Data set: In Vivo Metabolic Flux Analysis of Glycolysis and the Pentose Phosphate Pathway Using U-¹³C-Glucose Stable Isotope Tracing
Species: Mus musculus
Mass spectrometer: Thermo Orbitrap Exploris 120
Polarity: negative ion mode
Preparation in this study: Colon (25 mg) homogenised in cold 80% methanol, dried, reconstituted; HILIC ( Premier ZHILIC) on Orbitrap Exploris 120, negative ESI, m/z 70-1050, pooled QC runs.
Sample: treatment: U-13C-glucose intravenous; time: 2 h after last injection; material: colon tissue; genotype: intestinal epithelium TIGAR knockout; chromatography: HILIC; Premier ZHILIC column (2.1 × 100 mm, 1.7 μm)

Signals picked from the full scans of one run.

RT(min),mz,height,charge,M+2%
6.60,203.087,5.3e5,-,-
6.60,538.022,2.8e5,1,57
6.60,307.071,2.7e5,-,-
6.60,427.054,2.5e5,-,-
6.60,189.041,2.5e5,-,-
6.60,158.939,1.8e6,-,-
6.60,306.077,1.3e6,1,9
6.60,361.996,1.2e6,-,-
6.60,112.052,9.8e5,-,-
6.60,338.049,9.1e5,1,10
6.60,286.050,6.9e5,1,-
6.60,129.019,6.6e5,-,-
6.60,168.989,6.2e5,-,-
6.60,633.127,6.0e5,1,-
6.60,113.015,5.4e5,-,-
6.60,85.029,5.0e5,-,-
6.60,115.004,4.9e5,-,-
6.60,147.030,2.6e5,-,-
6.60,394.966,2.5e5,-,-
6.60,272.089,2.1e6,1,-
6.60,362.994,2.0e6,1,6
6.60,334.026,1.7e6,2,-
6.60,133.014,1.5e6,-,-
6.60,173.009,1.1e6,1,30
6.60,711.070,9.1e5,1,24
6.60,87.009,8.2e5,-,-
6.60,671.057,5.1e5,-,-
6.60,296.063,4.0e5,2,-
6.60,254.078,4.0e5,-,-
6.60,201.071,3.7e5,-,-
6.60,74.119,3.6e5,-,-
6.60,1001.599,2.6e5,-,-
6.60,672.074,2.3e5,-,-
6.61,363.992,6.0e5,-,-
6.61,403.986,4.9e5,1,-
6.61,203.050,4.7e5,1,-
6.61,649.101,3.2e5,1,-
6.61,335.024,3.1e5,2,-
6.61,974.140,2.3e5,-,-
6.61,323.975,3.2e5,-,-
6.62,134.047,4.3e5,-,-
6.62,584.044,8.4e5,-,-
6.62,114.949,3.1e5,-,-
6.63,585.047,1.7e6,1,10
6.63,402.995,1.1e6,1,5
6.63,582.037,2.0e6,1,-
6.63,581.034,1.8e6,-,-
6.63,168.989,5.8e5,-,-
6.63,696.522,4.1e5,-,-
6.64,785.002,2.6e5,-,-
6.65,168.989,5.4e5,-,-
6.66,236.971,1.2e6,-,-
6.67,168.989,5.4e5,-,-
6.68,117.929,9.9e5,-,-
6.68,176.895,4.5e5,-,-
6.68,89.024,7.1e5,-,-
6.68,99.926,2.3e5,-,-
6.69,191.020,6.0e5,-,-
6.70,195.906,1.7e6,-,-
6.70,192.911,5.8e5,-,-
6.70,176.895,4.9e5,-,-
6.70,236.953,3.4e5,-,-
6.72,236.971,1.7e6,-,-
6.73,89.024,7.4e5,-,-
6.73,114.934,5.5e5,-,-
6.73,176.895,5.3e5,-,-
6.73,99.926,2.6e5,-,-
6.73,192.911,6.2e5,-,-
6.74,141.017,5.7e5,-,-
6.74,179.056,2.9e5,-,-
6.74,78.959,2.5e5,-,-
6.74,117.929,1.2e6,-,-
6.75,191.984,7.1e5,-,-
6.75,168.989,5.6e5,-,-
6.75,114.934,5.6e5,-,-
6.76,89.024,7.4e5,-,-
6.77,117.929,1.2e6,-,-
6.77,112.052,8.6e5,-,-
6.78,195.906,1.7e6,-,-
6.78,199.851,3.5e5,-,-
6.78,190.986,3.2e5,-,-
6.79,117.929,1.2e6,-,-
6.79,89.024,7.4e5,-,-
6.79,78.959,2.5e5,-,-
6.80,114.934,5.4e5,-,-
6.80,179.056,2.8e5,-,-
6.81,141.017,6.4e5,-,-
6.81,118.927,3.3e5,-,-
6.81,133.014,2.5e5,-,-
6.82,112.052,8.4e5,-,-
6.82,191.984,7.9e5,-,-
6.82,235.979,2.9e5,-,-
6.82,168.989,5.7e5,-,-
6.83,112.052,8.4e5,-,-
6.83,134.047,3.5e5,-,-
6.84,134.895,1.1e6,-,-
6.84,99.926,2.6e5,-,-
6.84,141.017,6.2e5,-,-
6.85,117.929,1.2e6,-,-
6.85,176.895,5.4e5,-,-
6.85,196.903,2.7e5,-,-
6.86,114.934,5.6e5,-,-
6.86,112.937,2.7e5,-,-
6.87,168.989,5.6e5,-,-
6.87,114.934,5.4e5,-,-
6.88,134.895,1.4e6,-,-
6.88,112.052,7.8e5,-,-
6.88,99.926,3.1e5,-,-
6.88,141.017,6.2e5,1,-
6.88,236.977,4.8e5,-,-
6.89,118.927,3.3e5,-,-
6.90,411.936,3.0e5,-,-
6.91,141.017,6.7e5,-,-
6.91,134.047,3.5e5,-,-
6.92,99.926,2.7e5,-,-
6.92,191.984,7.6e5,-,-
6.92,173.104,4.1e5,-,-
6.93,195.906,1.7e6,-,-
6.93,89.024,7.2e5,-,-
6.93,141.017,6.5e5,-,-
6.93,168.989,5.7e5,-,-
6.93,173.104,3.8e5,-,-
6.94,114.934,5.5e5,-,-
6.94,191.984,7.6e5,-,-
6.95,190.986,3.5e5,-,-
6.95,118.927,3.6e5,-,-
6.95,211.929,2.3e5,-,-
6.97,370.923,4.3e5,-,-
6.98,168.989,6.1e5,-,-
6.98,176.895,4.8e5,-,-
6.99,236.971,1.9e6,-,-
6.99,195.906,1.7e6,-,-
7.00,191.984,7.9e5,-,-
7.01,112.052,8.7e5,-,-
7.01,99.926,3.0e5,-,-
7.02,176.895,4.7e5,-,-
7.03,195.906,1.5e6,-,-
7.03,218.958,2.7e5,-,-
7.03,99.926,3.6e5,-,-
7.03,78.959,3.2e5,-,-
7.04,117.929,1.3e6,-,-
7.06,117.929,1.2e6,-,-
7.06,481.977,3.4e5,1,-
7.07,134.047,3.1e5,-,-
7.07,78.959,3.0e5,-,-
7.08,192.911,5.4e5,-,-
7.08,538.895,2.8e5,-,-
7.08,99.926,2.7e5,-,-
7.10,112.052,9.0e5,-,-
7.10,179.056,2.6e5,1,-
7.11,195.906,1.3e6,-,-
7.11,190.986,3.5e5,-,-
7.11,78.959,2.7e5,-,-
7.12,112.052,8.5e5,-,-
7.12,238.870,5.6e5,-,-
7.12,237.871,5.3e5,-,-
7.14,240.871,8.0e5,-,-
7.14,202.079,4.4e5,-,-
7.14,242.873,3.2e5,-,-
7.14,338.795,2.6e5,-,-
7.14,179.056,2.4e5,1,-
7.14,236.870,2.9e5,-,-
7.15,192.911,4.6e5,-,-
7.15,176.895,4.3e5,-,-
7.15,239.871,3.2e5,-,-
7.15,117.929,1.4e6,-,-
7.16,234.872,4.7e5,-,-
7.16,99.926,2.9e5,-,-
7.16,340.796,3.9e5,-,-
7.17,191.984,7.8e5,-,-
7.17,334.798,2.3e5,-,-
7.17,337.796,2.8e5,-,-
7.18,162.893,2.3e5,-,-
7.18,192.911,5.0e5,-,-
7.18,98.949,2.7e5,-,-
7.19,168.989,6.3e5,-,-
7.21,117.929,1.4e6,-,-
7.21,89.024,6.2e5,-,-
7.21,179.056,2.4e5,-,-
7.22,369.925,3.9e5,-,-
7.23,168.989,6.3e5,-,-
7.23,114.934,6.9e5,-,-
7.24,195.906,1.4e6,-,-
7.24,118.927,3.9e5,-,-
7.25,134.047,3.2e5,-,-
7.26,89.024,5.9e5,-,-
7.26,179.056,2.5e5,-,-
7.27,192.911,5.0e5,-,-
7.27,141.017,6.1e5,-,-
7.27,176.895,5.0e5,-,-
7.27,98.949,2.6e5,-,-
7.28,112.052,8.4e5,-,-
7.29,99.926,3.2e5,-,-
7.30,304.979,3.2e5,-,-
7.30,195.906,1.5e6,-,-
7.31,192.911,5.6e5,-,-
7.31,145.098,5.1e5,1,-
7.32,176.895,5.2e5,-,-
7.33,322.058,3.2e5,-,-
7.34,89.024,6.2e5,-,-
